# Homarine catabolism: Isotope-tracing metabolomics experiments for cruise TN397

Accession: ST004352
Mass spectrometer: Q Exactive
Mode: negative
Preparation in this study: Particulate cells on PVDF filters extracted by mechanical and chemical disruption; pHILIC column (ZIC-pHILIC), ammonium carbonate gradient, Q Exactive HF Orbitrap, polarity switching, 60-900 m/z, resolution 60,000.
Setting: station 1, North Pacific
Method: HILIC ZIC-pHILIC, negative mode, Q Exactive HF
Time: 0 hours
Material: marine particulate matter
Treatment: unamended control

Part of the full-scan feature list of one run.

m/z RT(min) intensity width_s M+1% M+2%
157.0114 14.08 5.5e4 8 - -
137.0711 14.08 4.5e4 13 - -
222.9297 14.08 4.3e4 13 - -
95.0240 14.10 5.5e5 39 - -
123.0554 14.10 5.5e5 58 8 -
124.0507 14.10 4.5e5 56 - -
97.0396 14.10 4.0e5 57 - -
99.0189 14.10 3.7e5 34 - -
189.0778 14.10 2.5e5 49 - -
177.0776 14.10 2.4e5 52 - -
73.0158 14.10 2.2e5 33 - -
113.0346 14.10 2.1e5 33 - -
84.0192 14.10 2.1e5 21 - -
108.0557 14.10 2.0e5 54 - -
114.0186 14.10 1.8e5 68 - -
110.0430 14.10 1.6e5 54 - -
166.0616 14.10 1.5e5 25 - -
140.0457 14.10 1.4e5 22 - -
138.0300 14.10 1.3e5 21 - -
98.0349 14.10 1.3e5 24 - -
72.9919 14.10 1.3e5 44 - -
84.0273 14.10 1.3e5 22 - -
75.9934 14.10 1.2e5 133 - -
135.0667 14.10 1.2e5 50 - -
72.0079 14.10 1.1e5 31 - -
165.0775 14.10 1.1e5 53 - -
117.0194 14.10 1.1e5 9 - -
79.0290 14.10 9.9e4 25 - -
169.0513 14.10 8.5e4 34 - -
159.0305 14.10 6.8e4 56 - -
176.0824 14.10 6.6e4 27 - -
180.0773 14.10 6.5e4 44 - -
211.0735 14.10 6.3e4 24 - -
176.0573 14.10 6.0e4 44 - -
85.0032 14.10 5.9e4 27 - -
200.0575 14.10 5.7e4 72 - -
99.0553 14.10 5.1e4 10 - -
118.0036 14.10 5.0e4 17 - -
127.0140 14.10 4.7e4 10 - -
178.0728 14.10 4.5e4 10 - -
182.0565 14.10 4.5e4 15 - -
140.9647 14.13 1.5e5 118 - -
61.9981 14.13 1.1e5 70 - -
61.0097 14.15 5.2e4 19 - -
66.0166 14.15 4.9e4 8 - -
68.0242 14.15 4.6e4 8 - -
61.0358 14.16 9.2e4 14 - -
126.0299 14.16 5.5e4 31 - -
115.0503 14.16 5.4e4 33 - -
92.9588 14.16 4.9e4 28 - -
167.0568 14.18 4.7e4 51 - -
161.0826 14.19 1.0e5 9 - -
121.0591 14.19 5.7e4 43 - -
96.9837 14.19 4.5e4 19 - -
146.0352 14.21 1.5e5 22 - -
117.0198 14.21 9.8e4 9 - -
229.0842 14.21 6.0e4 4 - -
112.0142 14.21 5.5e4 9 - -
119.0353 14.21 5.2e4 23 - -
123.0666 14.21 5.1e4 47 - -
69.0082 14.22 2.8e5 48 - -
162.0778 14.22 1.1e5 29 - -
201.0779 14.22 8.7e4 47 - -
151.0617 14.22 8.6e4 14 - -
187.0733 14.22 4.8e4 10 - -
123.0383 14.22 4.7e4 9 - -
141.0297 14.22 4.3e4 10 - -
147.0668 14.24 3.1e5 47 - -
160.0509 14.24 1.7e5 51 - -
135.0555 14.24 1.4e5 53 - -
135.0191 14.24 8.2e4 36 - -
228.0889 14.24 8.1e4 50 - -
115.0291 14.24 7.7e4 44 - -
164.0822 14.24 7.5e4 25 - -
176.0460 14.24 6.2e4 10 - -
243.1001 14.24 5.9e4 10 - -
109.0509 14.24 4.8e4 12 - -
82.0480 14.24 4.6e4 13 - -
132.9834 14.25 2.1e5 53 - -
76.9902 14.25 1.4e5 112 - -
206.9522 14.25 7.7e4 35 - -
143.0354 14.25 7.3e4 59 - -
199.0620 14.25 6.8e4 15 - -
158.0545 14.25 6.0e4 9 - -
228.0699 14.25 5.2e4 52 - -
213.0736 14.27 8.1e4 8 - -
134.9810 14.27 7.5e4 59 - -
87.0188 14.30 9.2e4 52 - -
61.0364 14.30 7.0e4 36 - -
132.0387 14.30 6.2e4 46 - -
200.9860 14.33 9.5e4 8 - -
100.0029 14.33 8.4e4 31 - -
185.9490 14.33 5.0e4 16 - -
148.9611 14.35 2.0e5 64 - -
178.0616 14.35 8.6e4 25 - -
237.0893 14.35 5.5e4 8 - -
149.0825 14.35 4.6e4 29 - -
93.0003 14.36 4.5e4 20 - -
61.0012 14.39 3.7e5 4 - -
100.0393 14.39 1.2e5 64 - -
123.0303 14.41 5.6e4 18 - -
223.0459 14.44 4.7e4 7 - -
214.9336 14.44 4.4e4 7 - -
99.0189 14.46 3.2e5 21 - -
162.0666 14.46 2.7e5 52 - -
100.9845 14.46 1.4e5 173 - -
132.0194 14.46 8.1e4 7 - -
115.0138 14.46 8.0e4 7 - -
191.0570 14.46 7.4e4 51 - -
146.0545 14.47 9.1e4 12 - -
213.0891 14.47 5.8e4 17 - -
164.0652 14.47 5.6e4 6 - -
243.0997 14.47 4.5e4 8 - -
165.0407 14.47 4.4e4 7 - -
95.9791 14.49 1.8e5 9 - -
169.0514 14.49 5.2e4 7 - -
127.0391 14.50 4.5e4 4 - -
171.1384 14.52 4.8e4 20 - -
61.0046 14.58 1.3e5 5 - -
61.1153 14.60 3.9e5 5 - -
152.9169 14.60 3.5e5 5 - -
87.0441 14.63 3.6e5 7 - -
195.0692 14.64 5.0e5 5 - -
620.8511 14.64 4.7e5 9 - -
226.8695 14.66 3.5e5 13 - -
100.9592 14.67 4.8e5 17 - -
158.0075 14.67 4.5e5 91 - -
316.8613 14.69 5.4e5 22 - -
294.8909 14.70 4.8e5 7 - -
75.0076 14.72 5.0e5 38 - -
86.0236 14.73 5.2e5 46 - -
97.0480 14.75 4.3e5 10 - -
97.0296 14.75 3.4e5 15 - -
124.9540 14.78 4.3e5 10 - -
314.8757 14.79 3.3e5 18 - -
93.0084 14.82 5.3e5 16 - -
88.0030 14.82 4.6e5 30 - -
93.0335 14.85 3.9e5 22 - -
91.0210 14.87 2.7e5 292 - -
123.8386 14.87 2.1e5 9 - -
61.1154 14.90 4.5e5 19 - -
249.9768 14.90 4.1e5 43 - -
213.0731 14.90 2.0e5 12 - -
81.9520 14.91 1.5e5 7 - -
121.0286 14.96 2.2e5 31 - -
232.8744 14.98 2.3e5 11 - -
152.9168 14.99 4.8e5 28 - -
118.9410 14.99 4.1e5 24 - -
78.9177 15.03 1.6e5 9 - -
115.0390 15.03 1.6e5 49 - -
95.0240 15.05 5.0e5 38 - -
98.0236 15.05 3.2e5 11 - -
100.0392 15.05 1.7e5 7 - -
108.0386 15.05 1.4e5 9 - -
84.0273 15.05 1.2e5 13 - -
104.0244 15.06 1.4e5 8 - -
61.0043 15.06 1.1e5 9 - -
110.0237 15.06 1.1e5 5 - -
61.0359 15.08 1.7e5 11 - -
103.9979 15.08 9.7e4 21 - -
90.0087 15.09 5.2e5 11 - -
73.0158 15.09 3.2e5 7 - -
119.0241 15.09 2.1e5 5 - -
129.0911 15.09 1.2e5 12 - -
138.0188 15.09 9.0e4 8 - -
214.0809 15.09 8.2e4 11 - -
158.0716 15.09 7.3e4 9 - -
108.0193 15.11 3.9e5 11 - -
116.0244 15.11 2.7e5 8 - -
160.0509 15.11 2.6e5 4 - -
146.0715 15.11 2.5e5 8 - -
89.0134 15.11 2.1e5 10 - -
172.0622 15.11 2.1e5 6 - -
146.0351 15.11 1.7e5 6 - -
108.0556 15.11 1.5e5 8 - -
119.0604 15.11 1.3e5 6 - -
191.0935 15.11 1.3e5 6 - -
155.0355 15.11 9.4e4 7 - -
283.2647 15.11 8.5e4 37 - -
117.0182 15.14 1.3e5 18 - -
116.9275 15.21 1.1e5 9 - -
184.9757 15.22 9.5e4 9 - -
61.0174 15.24 4.6e5 18 - -
132.0193 15.25 5.3e4 15 - -
191.0193 15.27 1.2e5 19 - -
68.0243 15.27 5.2e4 21 - -
61.0044 15.29 8.4e4 24 - -
199.1702 15.29 5.0e4 7 - -
135.0191 15.29 4.4e4 4 - -
122.0350 15.30 4.2e5 10 - -
61.0270 15.30 8.4e4 16 - -
115.0058 15.30 5.4e4 15 - -
118.9411 15.32 1.9e5 34 - -
116.9275 15.35 1.1e5 10 - -
128.9671 15.35 9.3e4 13 - -
213.0736 15.35 6.9e4 9 - -
93.0003 15.35 4.3e4 15 - -
123.0303 15.37 5.9e4 12 - -
157.0114 15.41 5.6e4 17 - -
127.0140 15.41 4.3e4 12 - -
